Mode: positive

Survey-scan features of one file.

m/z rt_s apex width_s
601.538 1038 4.1e1 6
655.622 1038 2.7e1 5
401.293 1038 4.3e1 6
523.500 1038 3.5e1 13
273.169 1038 3.2e1 11
493.450 1038 2.5e1 7
686.206 1038 1.7e1 4
769.723 1038 1.5e1 3
513.409 1038 1.4e1 3
609.611 1039 7.1e1 8
607.589 1039 6.9e1 13
591.562 1039 6.3e1 22
676.664 1039 6.1e1 7
536.514 1039 5.7e1 5
540.551 1039 5.3e1 22
563.519 1039 4.9e1 5
487.378 1039 4.3e1 6
102.092 1039 2.4e1 7
628.570 1039 5.3e1 3
615.552 1039 4.9e1 8
512.514 1039 4.0e1 4
146.982 1039 3.9e1 20
619.467 1039 3.2e1 6
533.474 1039 3.1e1 6
671.616 1039 2.6e1 10
507.472 1039 2.3e1 5
662.647 1040 7.6e1 8
704.698 1040 4.5e1 13
667.643 1040 4.1e1 9
313.240 1040 3.2e1 13
529.431 1040 2.3e1 7
489.333 1040 1.6e1 3
582.591 1040 7.7e1 9
630.589 1040 7.2e1 7
678.678 1040 7.0e1 19
508.478 1040 4.3e1 6
627.547 1040 3.2e1 3
466.418 1040 2.4e1 4
341.267 1040 2.3e1 8
748.749 1040 1.8e1 3
497.470 1040 1.8e1 6
158.964 1040 1.6e1 9
562.533 1041 6.8e1 7
526.529 1041 4.6e1 7
698.650 1041 3.2e1 8
217.110 1041 3.2e1 6
625.642 1041 2.9e1 4
481.449 1041 2.0e1 7
516.451 1041 1.8e1 5
635.617 1041 5.5e1 5
581.589 1041 5.5e1 3
385.293 1041 3.8e1 22
532.480 1041 3.0e1 3
339.347 1042 3.9e1 12
521.482 1042 3.4e1 7
528.553 1042 2.4e1 8
726.694 1042 2.1e1 3
484.389 1042 1.9e1 10
541.540 1042 3.4e1 5
478.419 1042 1.8e1 4
464.426 1042 1.5e1 5
576.546 1043 7.7e1 10
552.548 1043 7.7e1 23
617.569 1043 6.1e1 5
672.640 1043 5.9e1 5
649.641 1043 5.9e1 19
548.519 1043 5.7e1 15
577.543 1043 5.6e1 18
443.338 1043 4.9e1 5
586.525 1043 4.7e1 6
313.235 1043 3.8e1 7
714.668 1043 3.6e1 6
533.483 1043 3.3e1 7
571.484 1043 2.8e1 4
555.568 1043 2.8e1 5
590.556 1043 7.6e1 6
579.563 1043 6.9e1 20
595.591 1043 6.3e1 13
631.597 1043 5.1e1 7
587.524 1043 4.8e1 4
522.500 1043 4.6e1 3
635.631 1043 4.6e1 6
520.481 1043 3.3e1 11
570.593 1043 3.2e1 5
509.481 1043 3.0e1 9
524.523 1044 5.0e1 5
645.607 1044 3.9e1 7
413.274 1044 3.3e1 7
182.191 1044 6.1e1 9
591.553 1044 5.7e1 5
560.511 1044 4.9e1 8
535.501 1044 3.6e1 8
543.455 1044 2.5e1 7
273.165 1044 2.5e1 4
533.366 1044 2.5e1 4
674.655 1045 7.2e1 10
619.594 1045 5.8e1 7
573.501 1045 4.7e1 10
357.266 1045 4.6e1 19
746.602 1045 2.6e1 4
611.506 1045 1.6e1 5
658.623 1045 5.4e1 4
629.573 1045 4.1e1 3
129.988 1045 2.3e1 10
457.348 1045 2.0e1 3
649.505 1045 1.9e1 4
582.583 1046 7.5e1 7
616.573 1046 6.8e1 5
524.513 1046 6.3e1 29
652.678 1046 5.4e1 4
575.521 1046 5.0e1 4
631.584 1046 4.7e1 10
331.205 1046 1.6e1 4
637.640 1046 4.7e1 3
666.685 1046 4.6e1 7
670.607 1046 4.6e1 5
656.604 1046 4.5e1 12
709.515 1046 2.8e1 4
536.525 1047 6.3e1 5
821.586 1047 6.0e1 6
690.689 1047 5.3e1 11
526.524 1047 5.0e1 4
508.484 1047 4.2e1 8
670.625 1047 3.9e1 8
146.982 1047 3.8e1 5
523.492 1047 2.6e1 4
679.707 1047 2.0e1 4
564.553 1047 7.7e1 4
664.662 1047 7.0e1 4
748.455 1047 6.5e1 2
686.450 1047 5.3e1 4
707.386 1047 5.2e1 4
635.623 1047 4.7e1 4
905.535 1047 3.4e1 3
103.958 1047 3.0e1 4
742.497 1047 2.1e1 4
466.434 1047 1.9e1 7
700.660 1048 5.4e1 7
904.514 1048 5.3e1 3
692.706 1048 4.5e1 5
816.495 1048 3.2e1 3
726.679 1048 3.0e1 3
464.418 1048 1.5e1 4
675.501 1048 1.5e1 7
725.421 1048 4.9e1 4
663.475 1048 4.0e1 5
562.530 1049 7.4e1 22
664.677 1049 7.3e1 6
616.581 1049 7.0e1 12
621.610 1049 5.3e1 7
672.638 1049 5.1e1 7
647.614 1049 4.5e1 6
600.546 1049 4.5e1 8
561.513 1049 3.9e1 11
704.689 1049 3.7e1 5
530.457 1049 2.8e1 12
717.694 1049 2.5e1 4
505.449 1049 2.0e1 7
391.292 1049 1.8e1 3
492.451 1049 1.6e1 3
479.419 1049 1.5e1 5
660.647 1049 7.0e1 6
538.527 1049 5.9e1 8
635.634 1049 4.5e1 5
586.524 1049 4.1e1 5
661.456 1049 2.8e1 5
564.543 1050 7.0e1 4
546.487 1050 3.9e1 5
587.528 1050 3.9e1 3
533.489 1050 3.4e1 5
545.466 1050 3.1e1 4
535.493 1050 4.4e1 7
553.554 1050 4.4e1 12
583.602 1050 4.1e1 22
627.543 1050 3.2e1 4
527.544 1050 2.6e1 9
484.484 1050 2.4e1 12
511.506 1050 2.4e1 4
493.441 1050 2.3e1 4
669.609 1050 2.2e1 5
724.649 1050 2.1e1 6
646.628 1051 7.0e1 6
638.656 1051 6.0e1 6
633.615 1051 4.8e1 18
651.659 1051 4.5e1 14
510.503 1051 4.2e1 9
539.539 1051 3.6e1 6
509.475 1051 3.0e1 5
273.172 1051 2.7e1 3
495.473 1051 2.1e1 8
500.526 1051 1.6e1 5
576.543 1051 7.4e1 14
579.552 1051 5.9e1 7
628.569 1051 5.4e1 4
617.562 1051 5.1e1 3
586.535 1051 4.5e1 8
401.293 1051 4.2e1 6
532.472 1051 3.3e1 4
727.663 1051 2.1e1 6
408.371 1051 2.0e1 4
